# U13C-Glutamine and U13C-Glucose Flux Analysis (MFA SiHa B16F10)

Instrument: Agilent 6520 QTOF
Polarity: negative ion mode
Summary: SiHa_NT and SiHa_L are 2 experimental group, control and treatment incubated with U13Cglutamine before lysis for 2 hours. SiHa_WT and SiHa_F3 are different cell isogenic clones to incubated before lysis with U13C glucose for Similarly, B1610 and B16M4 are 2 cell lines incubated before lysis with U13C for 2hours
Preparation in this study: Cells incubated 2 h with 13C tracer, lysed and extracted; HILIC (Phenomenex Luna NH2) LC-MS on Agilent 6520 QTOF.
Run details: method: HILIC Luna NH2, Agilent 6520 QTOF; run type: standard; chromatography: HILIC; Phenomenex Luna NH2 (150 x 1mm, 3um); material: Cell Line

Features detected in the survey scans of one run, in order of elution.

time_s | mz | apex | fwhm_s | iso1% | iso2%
1055 | 182.860 | 1.4e3 | 10 | - | -
1055 | 174.864 | 1.4e3 | 9 | - | -
1055 | 573.726 | 1.2e3 | 7 | - | -
1056 | 471.801 | 2.2e3 | 12 | - | -
1056 | 476.789 | 2.2e3 | 8 | - | -
1056 | 558.745 | 1.4e3 | 5 | - | -
1056 | 140.902 | 1.2e3 | 11 | - | -
1056 | 575.723 | 1.1e3 | 7 | - | -
1057 | 317.883 | 2.1e3 | 9 | - | -
1057 | 143.896 | 2.0e3 | 33 | - | -
1057 | 550.772 | 9.6e2 | 13 | - | -
1058 | 452.839 | 2.1e3 | 15 | - | -
1058 | 176.868 | 1.5e3 | 6 | - | -
1059 | 276.881 | 2.3e3 | 15 | - | -
1059 | 530.811 | 2.2e3 | 17 | 37 | 75
1059 | 198.906 | 2.1e3 | 24 | - | -
1059 | 218.905 | 1.7e3 | 19 | - | -
1059 | 462.781 | 1.6e3 | 11 | - | -
1059 | 456.792 | 1.3e3 | 8 | - | -
1059 | 400.814 | 1.1e3 | 8 | - | -
1059 | 179.945 | 1.1e3 | 15 | - | -
1060 | 280.870 | 2.1e3 | 12 | - | -
1060 | 283.265 | 2.1e3 | 7 | - | -
1060 | 220.900 | 2.0e3 | 14 | - | -
1060 | 558.766 | 1.6e3 | 10 | - | -
1060 | 638.714 | 1.5e3 | 9 | - | -
1060 | 138.936 | 1.4e3 | 15 | - | -
1060 | 636.724 | 1.4e3 | 9 | - | -
1060 | 554.762 | 1.4e3 | 11 | - | -
1060 | 586.713 | 1.2e3 | 7 | - | -
1060 | 190.889 | 1.1e3 | 13 | - | -
1060 | 502.758 | 1.1e3 | 5 | - | -
1060 | 440.959 | 1.1e3 | 6 | - | -
1060 | 658.695 | 1.0e3 | 13 | - | -
1060 | 506.726 | 9.5e2 | 6 | - | -
1061 | 640.718 | 1.7e3 | 16 | - | -
1061 | 362.049 | 1.6e3 | 10 | - | -
1061 | 514.809 | 1.6e3 | 11 | - | -
1061 | 220.858 | 1.5e3 | 16 | - | -
1061 | 556.764 | 1.5e3 | 7 | - | -
1061 | 195.036 | 1.4e3 | 10 | - | -
1061 | 560.752 | 1.4e3 | 14 | - | -
1061 | 364.751 | 1.3e3 | 12 | - | -
1061 | 510.808 | 1.3e3 | 9 | - | -
1061 | 286.915 | 1.1e3 | 5 | - | -
1061 | 463.776 | 1.1e3 | 12 | - | -
1061 | 310.785 | 1.0e3 | 10 | - | -
1061 | 396.951 | 1.0e3 | 6 | - | -
1061 | 200.986 | 9.8e2 | 14 | - | -
1061 | 610.790 | 9.2e2 | 7 | - | -
1062 | 580.748 | 2.5e3 | 13 | - | -
1062 | 498.775 | 2.2e3 | 7 | - | -
1062 | 271.091 | 2.0e3 | 10 | - | -
1062 | 420.806 | 2.0e3 | 6 | - | -
1062 | 218.858 | 1.6e3 | 21 | - | -
1062 | 142.895 | 1.5e3 | 30 | - | -
1062 | 221.859 | 1.4e3 | 18 | - | -
1062 | 305.788 | 1.4e3 | 16 | - | -
1062 | 502.770 | 1.3e3 | 9 | - | -
1062 | 573.287 | 1.1e3 | 21 | - | -
1062 | 459.775 | 1.0e3 | 11 | - | -
1062 | 583.738 | 1.0e3 | 7 | - | -
1062 | 562.766 | 9.7e2 | 9 | - | -
1062 | 534.792 | 9.6e2 | 11 | - | -
1063 | 584.743 | 2.3e3 | 7 | - | -
1063 | 385.760 | 2.0e3 | 19 | - | -
1063 | 396.826 | 1.8e3 | 18 | - | -
1063 | 308.786 | 1.4e3 | 22 | - | -
1063 | 422.812 | 1.2e3 | 7 | - | -
1063 | 480.786 | 1.2e3 | 9 | - | -
1063 | 490.953 | 1.1e3 | 5 | - | -
1063 | 536.773 | 9.9e2 | 8 | - | -
1063 | 1088.923 | 9.3e2 | 22 | - | -
1064 | 224.856 | 2.3e3 | 11 | - | -
1064 | 559.275 | 1.5e3 | 26 | - | -
1064 | 638.726 | 1.5e3 | 8 | - | -
1064 | 377.769 | 1.2e3 | 12 | - | -
1064 | 367.749 | 1.1e3 | 18 | - | -
1064 | 237.082 | 1.0e3 | 5 | - | -
1065 | 461.238 | 2.0e3 | 7 | - | -
1065 | 545.263 | 1.4e3 | 22 | - | -
1065 | 426.851 | 1.1e3 | 7 | - | -
1065 | 581.749 | 1.1e3 | 9 | - | -
1065 | 368.748 | 1.1e3 | 18 | - | -
1066 | 531.248 | 2.0e3 | 37 | 46 | -
1066 | 385.767 | 1.9e3 | 8 | - | -
1066 | 457.748 | 1.6e3 | 18 | - | -
1066 | 379.773 | 1.6e3 | 14 | - | -
1066 | 452.742 | 1.6e3 | 14 | - | -
1066 | 439.726 | 1.2e3 | 13 | - | -
1066 | 395.818 | 1.1e3 | 14 | - | -
1066 | 406.996 | 9.6e2 | 10 | - | -
1067 | 145.895 | 2.4e3 | 26 | - | -
1067 | 346.058 | 2.3e3 | 23 | - | -
1067 | 664.119 | 2.2e3 | 30 | - | -
1067 | 517.232 | 1.8e3 | 25 | - | -
1067 | 452.981 | 1.5e3 | 8 | - | -
1067 | 740.852 | 1.4e3 | 7 | - | -
1067 | 449.726 | 1.2e3 | 15 | - | -
1068 | 386.761 | 2.4e3 | 9 | - | -
1068 | 503.231 | 2.3e3 | 13 | - | -
1068 | 306.788 | 2.0e3 | 20 | - | -
1068 | 650.954 | 1.9e3 | 19 | - | -
1068 | 456.751 | 1.7e3 | 12 | - | -
1068 | 194.934 | 1.7e3 | 19 | - | -
1068 | 129.022 | 1.5e3 | 18 | - | -
1068 | 387.759 | 1.4e3 | 15 | - | -
1068 | 616.953 | 1.3e3 | 26 | - | -
1068 | 740.845 | 1.2e3 | 10 | - | -
1068 | 459.746 | 1.2e3 | 11 | - | -
1068 | 475.215 | 1.1e3 | 9 | - | -
1068 | 421.983 | 1.1e3 | 11 | - | -
1068 | 601.317 | 1.1e3 | 25 | - | -
1068 | 587.302 | 1.1e3 | 31 | - | -
1068 | 590.610 | 1.1e3 | 11 | - | -
1068 | 371.983 | 1.0e3 | 13 | - | -
1068 | 365.749 | 9.8e2 | 19 | - | -
1068 | 372.980 | 9.7e2 | 7 | - | -
1069 | 166.894 | 2.4e3 | 20 | - | -
1069 | 441.724 | 1.7e3 | 20 | - | -
1069 | 388.764 | 1.5e3 | 5 | - | -
1069 | 559.269 | 1.3e3 | 7 | - | -
1069 | 366.749 | 1.3e3 | 16 | - | -
1069 | 208.075 | 1.3e3 | 5 | - | -
1069 | 790.841 | 1.2e3 | 9 | - | -
1069 | 451.738 | 1.2e3 | 15 | - | -
1069 | 588.613 | 1.0e3 | 18 | - | -
1070 | 144.995 | 2.2e3 | 21 | - | -
1070 | 566.955 | 1.9e3 | 34 | - | -
1070 | 454.744 | 1.9e3 | 7 | - | -
1070 | 381.767 | 1.8e3 | 13 | - | -
1070 | 115.006 | 1.7e3 | 16 | - | -
1070 | 531.970 | 1.7e3 | 25 | 53 | -
1070 | 492.970 | 1.5e3 | 18 | - | -
1070 | 243.862 | 1.3e3 | 10 | - | -
1070 | 301.821 | 1.3e3 | 8 | - | -
1070 | 170.996 | 1.2e3 | 6 | - | -
1070 | 249.089 | 1.2e3 | 12 | - | -
1070 | 671.313 | 1.1e3 | 13 | - | -
1070 | 313.855 | 9.9e2 | 10 | - | -
1071 | 380.772 | 2.5e3 | 9 | - | -
1071 | 403.202 | 2.4e3 | 6 | - | -
1071 | 158.989 | 2.3e3 | 21 | - | -
1071 | 443.725 | 2.3e3 | 17 | - | -
1071 | 652.939 | 2.2e3 | 22 | - | -
1071 | 436.935 | 2.0e3 | 16 | - | -
1071 | 239.984 | 1.9e3 | 16 | - | -
1071 | 498.766 | 1.6e3 | 7 | - | -
1071 | 495.754 | 1.3e3 | 5 | - | -
1072 | 445.721 | 2.5e3 | 13 | - | -
1072 | 220.863 | 2.3e3 | 26 | - | -
1072 | 447.717 | 2.3e3 | 23 | - | -
1072 | 720.958 | 2.2e3 | 16 | - | -
1072 | 600.959 | 2.1e3 | 18 | - | -
1072 | 142.997 | 2.0e3 | 21 | - | -
1072 | 301.167 | 1.8e3 | 9 | - | -
1072 | 159.069 | 1.7e3 | 11 | - | -
1072 | 522.684 | 1.6e3 | 9 | - | -
1072 | 371.245 | 1.5e3 | 13 | - | -
1072 | 318.981 | 1.4e3 | 8 | - | -
1072 | 201.906 | 1.4e3 | 25 | - | -
1072 | 139.894 | 1.2e3 | 11 | - | -
1072 | 455.748 | 1.2e3 | 20 | - | -
1072 | 453.748 | 1.2e3 | 17 | - | -
1072 | 472.971 | 1.1e3 | 29 | - | -
1072 | 372.975 | 1.1e3 | 14 | - | -
1072 | 225.000 | 1.1e3 | 15 | - | -
1072 | 448.845 | 1.1e3 | 6 | - | -
1072 | 368.880 | 1.1e3 | 11 | - | -
1072 | 349.167 | 1.0e3 | 11 | - | -
1072 | 397.187 | 9.7e2 | 10 | - | -
1073 | 630.065 | 2.3e3 | 27 | - | -
1073 | 224.862 | 2.2e3 | 14 | - | -
1073 | 204.907 | 2.1e3 | 28 | - | -
1073 | 468.976 | 2.0e3 | 22 | - | -
1073 | 221.862 | 1.9e3 | 23 | - | -
1073 | 496.761 | 1.7e3 | 9 | - | -
1073 | 422.973 | 1.6e3 | 11 | - | -
1073 | 332.679 | 1.5e3 | 8 | - | -
1073 | 370.871 | 1.5e3 | 9 | - | -
1073 | 631.061 | 1.4e3 | 24 | - | -
1073 | 448.968 | 1.2e3 | 7 | - | -
1073 | 493.754 | 1.0e3 | 10 | - | -
1073 | 571.961 | 9.7e2 | 12 | - | -
1074 | 138.980 | 2.5e3 | 17 | - | -
1074 | 461.243 | 2.4e3 | 16 | - | -
1074 | 235.104 | 2.4e3 | 24 | - | -
1074 | 161.049 | 2.2e3 | 16 | - | -
1074 | 365.194 | 2.1e3 | 25 | - | -
1074 | 471.976 | 2.0e3 | 22 | - | -
1074 | 201.114 | 1.9e3 | 13 | - | -
1074 | 483.194 | 1.9e3 | 29 | - | -
1074 | 241.076 | 1.9e3 | 8 | - | -
1074 | 289.983 | 1.8e3 | 10 | - | -
1074 | 418.984 | 1.6e3 | 17 | - | -
1074 | 345.201 | 1.5e3 | 12 | - | -
1074 | 201.909 | 1.4e3 | 21 | - | -
1074 | 203.081 | 1.4e3 | 7 | - | -
1074 | 529.203 | 1.4e3 | 8 | - | -
1074 | 407.192 | 1.2e3 | 16 | - | -
